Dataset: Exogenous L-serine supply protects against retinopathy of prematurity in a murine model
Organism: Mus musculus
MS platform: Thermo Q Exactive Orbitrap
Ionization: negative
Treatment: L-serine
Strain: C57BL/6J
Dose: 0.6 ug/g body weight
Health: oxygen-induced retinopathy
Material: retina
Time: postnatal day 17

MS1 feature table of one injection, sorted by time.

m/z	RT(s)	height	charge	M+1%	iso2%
84.7175	138	2.0e4	-	-	-
135.0378	138	2.0e4	-	-	-
253.1194	138	2.0e4	-	-	-
250.0833	138	1.9e4	-	-	-
158.0582	138	1.8e4	-	-	-
122.0231	138	1.2e4	-	-	-
227.0924	138	1.2e4	-	-	-
574.9992	138	1.2e4	-	-	-
94.0398	139	4.3e4	-	-	-
112.9841	139	1.2e4	-	-	-
221.1030	139	1.2e4	-	-	-
199.0974	140	2.1e4	-	-	-
117.0192	142	8.1e4	-	-	-
226.0914	143	1.6e4	-	-	-
239.0673	143	1.5e4	-	-	-
257.1143	144	4.0e4	-	-	-
176.0926	144	3.2e4	-	-	-
217.0716	144	2.6e4	-	-	-
163.0691	144	1.9e4	-	-	-
173.0565	144	1.8e4	-	-	-
232.1190	144	1.7e4	-	-	-
100.9843	144	1.6e4	-	-	-
271.0937	144	1.4e4	-	-	-
134.0456	146	3.3e4	-	-	-
94.9963	147	2.0e4	-	-	-
254.1035	147	1.7e4	-	-	-
235.9738	147	1.4e4	-	-	-
83.0431	148	1.7e4	-	-	-
88.4913	148	1.6e4	-	-	-
78.3868	148	1.6e4	-	-	-
254.2193	148	1.5e4	-	-	-
103.0386	148	1.4e4	-	-	-
513.1625	148	1.4e4	-	-	-
129.0906	148	1.3e4	-	-	-
256.1191	148	1.2e4	-	-	-
173.0647	150	2.0e4	-	-	-
162.0531	150	1.7e4	-	-	-
134.9716	150	1.3e4	-	-	-
221.8966	151	1.6e4	-	-	-
209.0566	152	1.7e4	-	-	-
